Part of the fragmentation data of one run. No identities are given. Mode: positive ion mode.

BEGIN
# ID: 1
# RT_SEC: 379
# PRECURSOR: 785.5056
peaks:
86.0981; 3 / 125.0002; 7 / 184.0732; 100 / 185.0761; 43 / 783.0816; 14
END

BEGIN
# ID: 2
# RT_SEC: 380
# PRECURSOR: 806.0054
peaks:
184.0734; 50 / 623.4909; 20 / 623.5248; 8 / 649.5212; 17 / 747.4783; 15 / 747.5036; 20 / 747.5741; 100 / 784.5763; 13 / 785.5870; 23 / 786.5905; 10
END

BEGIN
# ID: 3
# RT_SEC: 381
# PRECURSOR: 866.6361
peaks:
184.0737; 10 / 681.5665; 2 / 808.5874; 100 / 866.6400; 22
END

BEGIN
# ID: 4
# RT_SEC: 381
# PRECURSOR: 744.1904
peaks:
184.0720; 81 / 185.0795; 10 / 313.2728; 26 / 315.2814; 5 / 547.4623; 6 / 575.5064; 41 / 600.5031; 14 / 601.5094; 52 / 602.5167; 49 / 603.5220; 100
END

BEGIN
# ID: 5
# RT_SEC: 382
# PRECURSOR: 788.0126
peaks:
125.0001; 3 / 184.0727; 100 / 185.0758; 38 / 186.0771; 25 / 187.0805; 4 / 603.5303; 4
END

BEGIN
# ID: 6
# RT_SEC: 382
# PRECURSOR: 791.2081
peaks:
339.2891; 1 / 648.4539; 1 / 649.5202; 31 / 650.5225; 100
END

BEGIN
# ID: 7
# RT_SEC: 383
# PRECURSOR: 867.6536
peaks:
184.0729; 12 / 185.0759; 1 / 625.5222; 2 / 682.5772; 1 / 766.5317; 2 / 784.5840; 27 / 808.5859; 8 / 809.5898; 100 / 867.6434; 23
END

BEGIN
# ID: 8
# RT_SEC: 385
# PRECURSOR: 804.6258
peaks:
184.0730; 17 / 576.5008; 1 / 649.5236; 11 / 663.5356; 1 / 717.5299; 2 / 745.4977; 1 / 746.5708; 100 / 761.4487; 4
END

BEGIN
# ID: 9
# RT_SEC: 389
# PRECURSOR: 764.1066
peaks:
184.0748; 13 / 214.0840; 4 / 340.2828; 4 / 579.5335; 100 / 601.5140; 7 / 623.4997; 81 / 623.5446; 8 / 625.5138; 4 / 721.4814; 6 / 756.5621; 4
END

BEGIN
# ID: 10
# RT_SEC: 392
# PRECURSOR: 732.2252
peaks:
125.0003; 2 / 184.0736; 100 / 185.0767; 10 / 591.5282; 2 / 714.6010; 3 / 730.2726; 1
END

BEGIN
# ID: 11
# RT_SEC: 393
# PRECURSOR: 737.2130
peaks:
125.0006; 3 / 184.0734; 100 / 185.0764; 36 / 186.0776; 25 / 187.0802; 3 / 735.2238; 2
END

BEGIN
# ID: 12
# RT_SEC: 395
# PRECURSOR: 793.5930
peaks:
184.0733; 6 / 365.3063; 4 / 366.3099; 4 / 651.5357; 7 / 652.5387; 100 / 760.5895; 2 / 784.5877; 16 / 785.5897; 14
END

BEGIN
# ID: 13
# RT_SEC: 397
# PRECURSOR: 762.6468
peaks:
86.0983; 3 / 125.0005; 8 / 184.0735; 100 / 185.0761; 59 / 186.0779; 35 / 497.3440; 2 / 579.5272; 2 / 760.1603; 14
END

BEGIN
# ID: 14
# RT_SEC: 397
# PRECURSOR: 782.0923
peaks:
146.9834; 4 / 184.0741; 54 / 577.5076; 3 / 577.5342; 7 / 599.5052; 40 / 640.5367; 4 / 723.4934; 66 / 760.5858; 76 / 761.5882; 100 / 762.5952; 57
END

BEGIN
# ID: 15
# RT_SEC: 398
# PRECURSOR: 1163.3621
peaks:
184.0738; 14 / 723.4822; 9 / 760.5872; 100 / 782.5602; 62 / 782.5911; 9 / 783.5660; 14 / 784.5928; 26 / 785.5903; 10 / 806.5756; 24 / 1163.3525; 29
END

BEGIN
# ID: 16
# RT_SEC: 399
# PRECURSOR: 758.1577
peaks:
184.0733; 100 / 185.0738; 4 / 616.5210; 3 / 617.5294; 2 / 617.5528; 4
END

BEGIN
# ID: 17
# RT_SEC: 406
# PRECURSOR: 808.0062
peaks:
146.9821; 3 / 184.0740; 40 / 185.0776; 4 / 603.5374; 13 / 625.5182; 41 / 749.5062; 57 / 786.6001; 57 / 787.6029; 100 / 788.6035; 45 / 805.9918; 4
END

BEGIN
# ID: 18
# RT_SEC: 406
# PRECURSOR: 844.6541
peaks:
184.0730; 11 / 786.6018; 100 / 844.6533; 19
END

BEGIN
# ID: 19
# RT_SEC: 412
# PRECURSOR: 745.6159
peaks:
184.0737; 2 / 265.2541; 3 / 266.2576; 2 / 308.2969; 2 / 309.3010; 2 / 339.2911; 1 / 340.2935; 2 / 602.6138; 2 / 603.5363; 22 / 604.5385; 100
END

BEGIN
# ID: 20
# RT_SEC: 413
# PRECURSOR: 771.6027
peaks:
184.0742; 4 / 339.2915; 3 / 340.2943; 5 / 341.2981; 4 / 342.3028; 2 / 627.5359; 2 / 628.5391; 25 / 629.5425; 21 / 630.5455; 100
END

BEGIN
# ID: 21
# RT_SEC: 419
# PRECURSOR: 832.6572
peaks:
184.0735; 14 / 604.5349; 2 / 649.5159; 3 / 677.5500; 1 / 691.5710; 8 / 745.5564; 2 / 773.5153; 2 / 774.6013; 100 / 832.6575; 18
END

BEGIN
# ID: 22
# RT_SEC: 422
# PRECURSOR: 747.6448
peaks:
124.9991; 2 / 184.0729; 71 / 185.0744; 4 / 603.5370; 2 / 604.5392; 19 / 605.5416; 18 / 606.5441; 100
END

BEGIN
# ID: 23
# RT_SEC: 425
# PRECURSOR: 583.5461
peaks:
283.2277; 5 / 285.2422; 10 / 286.2450; 11 / 311.2589; 57 / 312.2622; 68 / 338.2773; 5 / 339.2890; 12 / 340.2936; 18 / 548.4755; 100 / 566.4882; 8
END

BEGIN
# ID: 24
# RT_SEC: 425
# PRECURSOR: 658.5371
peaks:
311.2587; 29 / 312.2610; 31 / 313.2708; 10 / 314.2713; 7 / 387.2820; 15 / 623.4847; 6 / 623.5087; 8 / 641.4902; 9 / 641.5133; 17 / 658.5322; 100
END

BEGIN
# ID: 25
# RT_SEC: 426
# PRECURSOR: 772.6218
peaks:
184.0732; 4 / 629.5529; 10 / 630.5556; 16 / 631.5591; 100
END

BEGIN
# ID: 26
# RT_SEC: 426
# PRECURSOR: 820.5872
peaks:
184.0741; 13 / 393.3385; 5 / 679.5683; 88 / 762.6038; 94 / 820.5947; 100
END

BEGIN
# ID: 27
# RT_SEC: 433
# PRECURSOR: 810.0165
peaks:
146.9821; 9 / 184.0738; 53 / 605.5551; 21 / 627.5322; 66 / 668.5708; 9 / 751.5292; 100 / 788.6193; 98 / 789.6233; 65 / 790.6233; 30 / 808.0060; 4
END

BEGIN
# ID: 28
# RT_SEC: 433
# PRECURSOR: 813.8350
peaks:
86.0975; 2 / 124.9999; 5 / 184.0730; 100 / 185.0760; 29 / 811.0229; 8
END

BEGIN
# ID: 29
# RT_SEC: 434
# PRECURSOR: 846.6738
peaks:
184.0729; 10 / 705.5781; 10 / 788.6174; 100 / 846.6630; 24
END

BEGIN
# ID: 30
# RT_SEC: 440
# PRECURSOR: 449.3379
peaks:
59.0623; 41 / 449.3392; 100
END

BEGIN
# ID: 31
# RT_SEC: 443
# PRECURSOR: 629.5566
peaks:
267.2674; 1 / 271.2400; 1 / 341.3060; 10 / 395.3113; 1 / 629.5516; 100
END

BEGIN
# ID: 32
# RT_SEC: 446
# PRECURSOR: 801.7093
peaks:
124.9998; 2 / 184.0735; 100 / 185.0768; 26 / 186.0778; 9 / 606.5601; 2 / 621.6031; 2 / 632.5714; 2 / 639.6124; 3 / 783.6677; 5 / 799.1158; 3
END

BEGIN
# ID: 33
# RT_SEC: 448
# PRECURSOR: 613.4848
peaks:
311.2554; 2 / 312.2600; 5 / 313.2647; 5 / 339.2952; 3 / 340.2942; 6 / 341.2962; 5 / 342.2993; 4 / 578.5139; 20 / 596.5257; 2 / 613.4806; 100
END

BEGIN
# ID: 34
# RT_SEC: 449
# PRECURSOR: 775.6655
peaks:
184.0729; 28 / 185.0754; 4 / 186.0759; 1 / 606.5509; 2 / 631.5687; 2 / 632.5706; 24 / 633.5696; 24 / 634.5782; 100
END

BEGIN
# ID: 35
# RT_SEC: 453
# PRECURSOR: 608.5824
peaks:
285.2436; 6 / 309.2435; 25 / 311.2592; 5 / 313.2740; 8 / 339.2910; 100 / 341.3056; 5 / 496.2683; 5 / 552.3352; 6 / 573.4891; 53 / 591.5012; 11
END

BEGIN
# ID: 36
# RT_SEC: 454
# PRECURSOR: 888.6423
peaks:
279.1606; 1 / 311.2625; 1 / 339.2883; 1 / 575.5031; 3 / 610.5472; 2 / 683.5911; 1 / 705.5776; 10 / 829.5722; 13 / 830.6632; 1 / 888.6498; 100
END

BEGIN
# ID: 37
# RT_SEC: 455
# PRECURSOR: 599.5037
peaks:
299.2578; 24 / 300.2612; 24 / 311.2585; 7 / 312.2610; 7 / 327.2908; 8 / 328.2924; 9 / 339.2900; 22 / 340.2936; 27 / 564.5073; 100 / 582.5197; 9
END

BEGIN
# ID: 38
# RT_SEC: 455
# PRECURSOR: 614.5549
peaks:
312.2625; 10 / 313.2652; 13 / 314.2684; 13 / 340.2900; 15 / 341.2966; 23 / 342.2962; 19 / 343.3000; 8 / 579.5164; 84 / 597.5319; 8 / 614.5504; 100
END

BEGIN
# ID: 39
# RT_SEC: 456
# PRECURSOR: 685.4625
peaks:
293.2273; 8 / 311.2350; 14 / 312.2399; 11 / 339.2892; 94 / 340.2941; 100 / 385.2737; 18 / 386.2776; 22 / 650.5219; 50 / 668.4651; 7 / 668.5337; 60
END

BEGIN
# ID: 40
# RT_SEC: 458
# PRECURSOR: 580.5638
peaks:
264.2662; 3 / 266.2857; 5 / 278.2860; 51 / 296.2913; 9 / 517.4594; 2 / 532.5436; 2 / 544.5452; 6 / 545.5030; 3 / 562.5556; 100 / 580.5712; 28
END

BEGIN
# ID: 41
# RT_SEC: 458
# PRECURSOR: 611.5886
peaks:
311.2594; 27 / 312.2629; 27 / 313.2754; 12 / 314.2786; 13 / 337.2750; 5 / 338.2784; 7 / 339.2906; 48 / 340.2947; 59 / 576.5081; 100 / 594.5188; 10
END

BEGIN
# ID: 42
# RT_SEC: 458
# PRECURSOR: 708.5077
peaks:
495.2684; 14 / 551.3199; 12 / 551.3414; 7 / 567.5496; 4 / 567.5744; 5 / 607.3932; 21 / 663.4541; 44 / 663.4977; 4 / 673.5450; 5 / 708.5129; 100
END

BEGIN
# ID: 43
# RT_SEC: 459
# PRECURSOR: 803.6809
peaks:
184.0720; 100 / 185.0766; 19 / 341.3064; 13 / 342.3094; 19 / 367.3249; 17 / 605.5521; 11 / 606.5516; 87 / 623.6179; 16 / 624.5685; 18 / 641.6337; 30
END

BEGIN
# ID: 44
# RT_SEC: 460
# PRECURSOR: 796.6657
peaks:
184.0745; 3 / 250.2536; 18 / 264.2664; 2 / 586.5969; 3 / 598.5969; 11 / 616.6047; 42 / 634.6122; 6 / 655.5663; 41 / 778.6567; 100 / 796.6599; 66
END

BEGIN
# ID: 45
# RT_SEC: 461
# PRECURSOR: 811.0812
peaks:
184.0732; 100 / 627.5864; 77 / 630.6234; 27 / 648.6246; 24 / 649.6471; 16 / 669.5865; 22 / 670.5874; 29 / 751.5756; 80 / 752.5636; 13 / 752.5942; 23
END

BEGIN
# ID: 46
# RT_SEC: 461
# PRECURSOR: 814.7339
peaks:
86.0978; 3 / 124.9995; 7 / 184.0727; 100 / 185.0755; 40 / 629.5479; 2 / 796.6777; 21 / 812.0851; 10
END

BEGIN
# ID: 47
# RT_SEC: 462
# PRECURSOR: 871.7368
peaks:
184.0728; 16 / 813.6857; 100
END

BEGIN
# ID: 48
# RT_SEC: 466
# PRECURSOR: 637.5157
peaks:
311.2592; 7 / 312.2625; 7 / 337.2751; 17 / 338.2785; 20 / 339.2906; 45 / 340.2944; 51 / 365.3069; 7 / 366.3098; 11 / 602.5233; 100 / 620.5353; 23
END

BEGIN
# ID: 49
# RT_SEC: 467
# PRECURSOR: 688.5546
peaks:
149.0227; 27 / 339.2863; 11 / 340.2930; 16 / 341.3013; 13 / 365.3000; 11 / 366.3090; 15 / 389.2750; 11 / 393.3721; 9 / 653.5426; 19 / 671.5327; 100
END

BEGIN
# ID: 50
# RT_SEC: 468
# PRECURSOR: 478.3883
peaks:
88.1129; 94 / 371.1077; 4 / 478.3922; 100
END

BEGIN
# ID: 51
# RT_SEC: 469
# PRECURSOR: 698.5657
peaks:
293.2361; 8 / 311.2357; 6 / 351.2881; 5 / 353.3031; 66 / 385.2673; 8 / 551.4879; 10 / 616.5072; 4 / 681.5308; 12 / 681.5634; 9 / 698.5704; 100
END

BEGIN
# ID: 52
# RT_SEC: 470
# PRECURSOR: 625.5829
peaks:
313.2740; 3 / 325.2743; 16 / 326.2784; 17 / 327.2904; 3 / 328.2945; 4 / 339.2899; 22 / 340.2936; 28 / 354.3101; 3 / 590.5231; 100 / 608.5323; 9
END

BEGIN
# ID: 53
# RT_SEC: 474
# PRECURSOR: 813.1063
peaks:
184.0732; 100 / 264.2702; 9 / 265.2739; 9 / 614.6134; 6 / 630.6185; 5 / 631.6240; 6 / 632.6249; 19 / 671.5986; 4 / 794.6761; 58 / 795.6802; 16
END

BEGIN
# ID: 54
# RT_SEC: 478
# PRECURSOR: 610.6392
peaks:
309.2405; 3 / 311.2584; 33 / 313.2739; 24 / 337.2747; 9 / 339.2903; 59 / 341.3069; 12 / 575.5010; 100 / 577.5127; 4 / 593.5093; 4 / 593.5261; 3
END

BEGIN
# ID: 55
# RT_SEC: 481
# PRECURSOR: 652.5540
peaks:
327.2878; 5 / 328.2920; 7 / 329.2962; 4 / 353.2680; 22 / 381.3006; 31 / 575.5007; 13 / 617.5432; 23 / 634.6193; 9 / 635.5507; 9 / 652.5637; 100
END

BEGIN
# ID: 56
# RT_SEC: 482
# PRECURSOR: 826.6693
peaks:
184.0732; 13 / 628.6229; 1 / 646.6378; 2 / 684.6067; 1 / 685.6143; 36 / 767.5989; 1 / 808.6917; 6 / 826.6652; 100
END

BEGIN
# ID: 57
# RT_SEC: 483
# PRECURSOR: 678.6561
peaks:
59.0622; 27 / 339.2891; 21 / 340.2934; 33 / 341.2918; 22 / 378.3092; 30 / 379.3112; 21 / 643.5544; 67 / 660.6370; 13 / 661.4982; 13 / 661.5686; 100
END

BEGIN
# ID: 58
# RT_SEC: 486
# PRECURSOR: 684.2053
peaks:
207.0327; 2 / 221.0846; 4 / 267.0038; 2 / 281.0511; 3 / 341.0195; 14 / 355.0718; 11 / 400.9799; 2 / 429.0872; 24 / 667.4681; 1 / 684.2023; 100
END

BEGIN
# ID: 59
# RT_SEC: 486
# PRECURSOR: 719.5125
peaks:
321.2112; 68 / 347.2259; 9 / 349.2464; 4 / 377.2373; 7 / 395.2596; 3 / 403.2556; 2 / 578.5293; 3 / 599.4611; 3 / 604.5314; 9 / 659.4926; 100
END

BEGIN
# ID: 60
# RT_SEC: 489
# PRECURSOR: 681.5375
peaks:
440.2134; 1 / 495.2651; 4 / 496.2698; 8 / 551.3329; 3 / 552.3297; 10 / 607.3868; 3 / 608.3923; 21 / 663.4601; 1 / 664.4592; 71 / 681.5441; 100
END

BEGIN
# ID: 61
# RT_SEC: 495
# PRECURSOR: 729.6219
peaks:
59.0617; 9 / 184.0766; 5 / 331.2527; 5 / 357.2707; 6 / 381.3107; 6 / 628.6025; 18 / 664.4212; 6 / 669.5505; 20 / 712.5937; 7 / 729.6145; 100
END

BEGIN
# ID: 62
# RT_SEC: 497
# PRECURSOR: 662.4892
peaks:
269.2268; 8 / 287.2364; 16 / 289.2529; 11 / 313.2754; 10 / 339.2899; 100 / 341.3056; 84 / 361.2765; 16 / 363.2898; 17 / 627.5334; 61 / 645.5475; 53
END

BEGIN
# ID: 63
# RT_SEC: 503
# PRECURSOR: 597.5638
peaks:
239.2358; 2 / 285.2784; 2 / 313.2758; 29 / 314.2785; 4 / 339.2975; 2 / 340.2903; 1 / 341.3057; 29 / 579.5333; 100
END

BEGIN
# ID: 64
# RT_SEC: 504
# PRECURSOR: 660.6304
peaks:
262.2531; 6 / 264.2684; 4 / 276.2692; 25 / 278.2844; 2 / 280.2662; 2 / 294.2802; 5 / 612.6112; 2 / 624.6053; 13 / 642.6208; 100 / 660.6226; 62
END

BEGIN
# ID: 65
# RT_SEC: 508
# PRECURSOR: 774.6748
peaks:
184.0736; 17 / 630.6219; 1 / 633.6057; 6 / 640.6022; 1 / 666.5138; 1 / 673.5712; 1 / 697.5452; 2 / 714.5484; 1 / 757.5734; 1 / 774.6727; 100
END

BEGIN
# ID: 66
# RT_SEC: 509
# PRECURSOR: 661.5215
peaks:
277.2652; 2 / 285.2600; 4 / 303.2724; 7 / 327.2940; 2 / 341.3061; 14 / 377.3046; 8 / 625.6018; 3 / 643.5537; 7 / 643.6194; 31 / 661.5212; 100
END

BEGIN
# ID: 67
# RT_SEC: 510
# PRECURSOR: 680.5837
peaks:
381.3013; 54 / 409.3294; 11 / 495.2683; 15 / 551.3302; 17 / 603.5342; 18 / 607.3950; 24 / 645.5762; 12 / 663.4565; 74 / 663.5817; 7 / 680.5895; 100
END

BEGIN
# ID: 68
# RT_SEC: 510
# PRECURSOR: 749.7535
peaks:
100.1140; 6 / 102.1286; 42 / 184.0753; 6 / 264.2715; 9 / 350.2502; 9 / 630.6141; 27 / 648.6325; 11 / 689.5180; 19 / 689.5410; 13 / 749.7462; 100
END

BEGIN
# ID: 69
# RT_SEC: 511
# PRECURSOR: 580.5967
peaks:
240.2675; 9 / 268.2997; 12 / 281.2465; 3 / 301.1421; 31 / 302.1449; 30 / 312.3267; 4 / 340.3594; 3 / 562.5928; 20 / 563.5107; 4 / 580.6037; 100
END

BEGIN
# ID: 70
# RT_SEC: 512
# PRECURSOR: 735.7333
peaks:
88.1127; 18 / 184.0714; 7 / 264.2666; 2 / 630.6098; 3 / 630.6315; 4 / 630.6558; 1 / 648.6229; 6 / 675.5302; 2 / 721.5806; 1 / 735.7292; 100
END

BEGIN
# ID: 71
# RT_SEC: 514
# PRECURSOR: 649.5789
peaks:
262.2538; 20 / 263.2574; 16 / 264.2693; 6 / 265.2728; 5 / 280.2647; 3 / 281.2682; 2 / 367.3214; 3 / 601.6111; 3 / 613.6140; 12 / 631.6230; 100
END

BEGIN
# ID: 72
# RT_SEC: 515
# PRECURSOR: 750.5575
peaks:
88.1126; 10 / 89.1166; 1 / 102.1258; 1 / 278.2849; 1 / 644.6315; 1 / 644.6544; 1 / 645.6333; 2 / 662.6515; 1 / 663.6448; 2 / 750.5611; 100
END

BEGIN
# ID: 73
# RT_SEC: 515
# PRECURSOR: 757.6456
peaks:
184.0748; 9 / 221.0841; 8 / 281.0527; 23 / 503.1143; 12 / 671.6193; 9 / 672.5613; 13 / 672.6224; 15 / 697.5473; 10 / 699.5858; 15 / 757.6462; 100
END

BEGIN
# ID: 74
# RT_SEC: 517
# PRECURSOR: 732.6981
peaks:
59.0627; 7 / 184.0728; 35 / 369.3559; 4 / 591.6078; 5 / 697.5797; 8 / 697.6078; 13 / 714.6099; 4 / 715.6019; 9 / 715.6285; 5 / 732.6969; 100
END

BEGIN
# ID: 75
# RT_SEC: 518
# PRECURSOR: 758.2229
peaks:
184.0728; 9 / 207.0284; 3 / 221.0866; 4 / 281.0534; 14 / 341.0178; 6 / 355.0692; 6 / 415.0408; 5 / 429.0887; 8 / 503.1096; 13 / 758.2218; 100
END

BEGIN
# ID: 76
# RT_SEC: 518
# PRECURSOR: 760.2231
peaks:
184.0723; 59 / 281.0459; 6 / 341.0189; 4 / 343.0140; 4 / 415.0362; 3 / 417.0532; 4 / 429.0816; 2 / 430.3368; 4 / 505.0973; 4 / 760.2149; 100
END

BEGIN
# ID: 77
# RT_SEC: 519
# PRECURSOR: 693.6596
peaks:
339.2905; 4 / 340.2930; 4 / 365.3057; 3 / 366.3098; 3 / 367.3228; 5 / 368.3245; 5 / 393.3368; 3 / 394.3396; 4 / 658.5872; 100 / 676.5985; 14
END

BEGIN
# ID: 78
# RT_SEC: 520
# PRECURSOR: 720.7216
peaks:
59.0630; 55 / 339.2897; 26 / 340.2931; 39 / 341.2976; 25 / 420.3567; 36 / 421.3602; 32 / 423.3601; 20 / 644.6370; 19 / 685.6088; 100 / 703.6204; 93
END

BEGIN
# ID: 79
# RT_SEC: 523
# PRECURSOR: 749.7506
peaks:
88.1137; 20 / 102.1301; 3 / 264.2666; 3 / 430.3323; 3 / 644.6379; 17 / 650.6634; 4 / 662.6439; 4 / 714.6328; 6 / 732.6549; 3 / 749.7516; 100
END

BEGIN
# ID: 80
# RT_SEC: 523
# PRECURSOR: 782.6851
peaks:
184.0704; 19 / 523.4768; 24 / 537.4481; 9 / 549.4884; 28 / 577.5256; 55 / 599.4995; 20 / 697.5732; 45 / 723.4911; 27 / 724.5958; 25 / 782.6747; 100
END

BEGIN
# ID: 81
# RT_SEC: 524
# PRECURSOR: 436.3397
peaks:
113.1300; 5 / 149.0251; 42 / 167.0280; 10 / 217.0522; 5 / 261.0484; 7 / 261.1472; 7 / 279.1648; 9 / 377.1300; 23 / 391.2909; 64 / 436.3450; 100
END

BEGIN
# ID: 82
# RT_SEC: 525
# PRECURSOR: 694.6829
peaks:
318.2857; 8 / 341.3060; 14 / 342.3103; 24 / 343.3118; 14 / 392.3234; 15 / 393.3286; 16 / 395.3149; 11 / 579.5334; 69 / 659.5883; 100 / 677.5967; 43
END

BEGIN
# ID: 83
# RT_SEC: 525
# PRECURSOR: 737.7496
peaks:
59.0622; 51 / 88.1132; 23 / 102.1286; 6 / 650.6381; 14 / 655.5573; 6 / 684.5592; 8 / 702.5761; 26 / 720.5273; 6 / 720.5684; 9 / 737.7473; 100
END

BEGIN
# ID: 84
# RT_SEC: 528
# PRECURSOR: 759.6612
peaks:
59.0630; 56 / 184.0722; 100 / 185.0734; 19 / 658.6477; 19 / 673.5641; 24 / 674.5583; 24 / 674.5855; 18 / 699.5703; 25 / 742.6249; 17 / 757.1227; 14
END

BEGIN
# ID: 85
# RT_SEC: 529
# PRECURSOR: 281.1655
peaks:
121.0294; 4 / 122.0331; 4 / 123.0335; 4 / 149.0230; 55 / 150.0262; 84 / 151.0278; 100 / 205.0890; 4 / 206.0908; 8 / 207.0918; 17 / 281.1639; 27
END

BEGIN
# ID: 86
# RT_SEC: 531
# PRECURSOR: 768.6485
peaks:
339.2889; 7 / 341.3034; 4 / 385.2737; 4 / 419.3630; 2 / 423.3853; 10 / 627.5355; 100 / 686.6431; 2 / 733.6165; 9 / 751.6257; 18 / 768.6450; 56
END

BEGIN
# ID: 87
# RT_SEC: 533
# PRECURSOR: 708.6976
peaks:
59.0629; 19 / 381.3013; 6 / 409.3321; 39 / 437.3636; 3 / 521.4586; 2 / 603.5356; 21 / 631.5665; 3 / 632.6321; 8 / 650.6466; 2 / 708.6947; 100
END

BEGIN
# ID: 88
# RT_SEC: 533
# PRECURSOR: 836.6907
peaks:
519.4420; 27 / 537.4473; 35 / 547.4727; 100 / 549.4872; 98 / 563.4688; 17 / 565.4819; 25 / 575.5062; 32 / 591.4923; 32 / 801.6983; 67 / 819.7017; 33
END

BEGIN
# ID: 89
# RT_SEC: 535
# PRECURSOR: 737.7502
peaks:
88.1132; 28 / 264.2688; 4 / 614.6251; 1 / 632.6346; 22 / 650.6436; 8 / 684.5764; 1 / 702.6029; 1 / 702.6357; 1 / 720.5246; 2 / 737.7488; 100
END

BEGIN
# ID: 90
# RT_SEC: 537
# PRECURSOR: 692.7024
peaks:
59.0624; 7 / 301.1414; 13 / 302.1438; 9 / 369.3396; 6 / 413.2651; 30 / 414.2700; 43 / 577.5219; 15 / 657.5790; 18 / 674.6797; 6 / 692.7031; 100
END

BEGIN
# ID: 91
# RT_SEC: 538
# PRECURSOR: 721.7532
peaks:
311.2578; 3 / 312.2619; 2 / 339.2899; 26 / 340.2936; 23 / 421.3683; 21 / 422.3730; 30 / 449.4000; 3 / 450.4011; 4 / 686.6165; 100 / 704.6259; 17
END

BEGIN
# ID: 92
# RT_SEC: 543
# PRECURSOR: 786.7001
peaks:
88.1128; 11 / 184.0723; 63 / 506.4534; 3 / 532.4716; 3 / 786.7010; 100
END

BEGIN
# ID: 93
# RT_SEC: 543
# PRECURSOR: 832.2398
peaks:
221.0834; 3 / 281.0502; 6 / 341.0179; 3 / 355.0692; 21 / 415.0392; 2 / 429.0909; 3 / 503.1038; 3 / 577.1296; 2 / 691.6635; 4 / 832.2394; 100
END

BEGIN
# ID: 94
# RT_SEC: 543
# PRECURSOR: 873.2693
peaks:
59.0622; 4 / 184.0731; 16 / 573.4843; 5 / 575.4978; 5 / 600.4978; 3 / 601.5169; 5 / 603.5156; 3 / 786.5977; 5 / 838.7000; 4 / 873.2678; 100
END

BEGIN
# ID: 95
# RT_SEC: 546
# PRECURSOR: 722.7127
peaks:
59.0635; 5 / 423.3510; 34 / 451.3755; 3 / 522.5268; 9 / 540.5414; 4 / 603.5370; 11 / 687.6179; 22 / 704.6893; 3 / 705.6212; 6 / 722.7048; 100
END

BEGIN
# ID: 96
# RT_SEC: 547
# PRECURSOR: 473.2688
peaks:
59.0621; 11 / 88.1136; 4 / 157.0947; 1 / 195.0349; 2 / 413.1552; 1 / 413.2589; 16 / 414.2590; 8 / 473.2673; 100
END

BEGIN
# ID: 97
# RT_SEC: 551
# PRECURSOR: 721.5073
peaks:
59.0629; 4 / 309.2428; 6 / 310.2443; 4 / 369.3376; 3 / 422.3631; 3 / 451.4172; 22 / 452.4180; 36 / 686.6195; 46 / 704.6240; 9 / 721.5038; 100
END

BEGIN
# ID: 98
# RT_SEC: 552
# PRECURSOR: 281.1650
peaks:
121.0278; 5 / 122.0329; 3 / 123.0347; 3 / 149.0240; 56 / 150.0271; 85 / 151.0288; 100 / 205.0858; 4 / 206.0878; 8 / 207.0922; 18 / 281.1688; 22
END

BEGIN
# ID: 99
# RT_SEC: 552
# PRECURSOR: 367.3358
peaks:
88.1132; 100 / 89.1158; 35 / 135.1159; 2 / 145.0990; 2 / 159.1162; 2 / 205.0855; 1 / 229.1891; 2 / 280.0982; 2 / 322.3128; 7 / 367.3357; 44
END

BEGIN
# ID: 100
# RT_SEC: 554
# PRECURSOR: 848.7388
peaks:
548.4705; 4 / 549.4809; 21 / 575.5021; 16 / 576.5087; 8 / 577.5145; 12 / 601.5161; 4 / 603.5312; 5 / 830.7399; 11 / 831.7061; 4 / 848.7414; 100
END

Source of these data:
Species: Homo sapiens
Study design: Lipidomics of HuH-7_Lok liver cell lines with stable overexpression or shRNA knockdown of NAFLD-associated genes such as PNPLA3, GCKR, PPP1R3B and TM6SF2. All cells were loaded with oleate-BSA before collection. The design compares modified lines with vector or non-targeting controls.
Dose: 200 µM oleate for 24 h
Material: HuH-7_Lok liver cell line cells
Medium: delipidated serum DMEM
Treatment: BSA-oleate
Genotype: GCKR knockdown (shRNA)
Strain: HuH-7_Lok
Title: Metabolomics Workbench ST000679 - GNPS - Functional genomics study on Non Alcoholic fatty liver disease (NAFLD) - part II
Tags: Metabolomics Workbench, ST000679, MS analysis
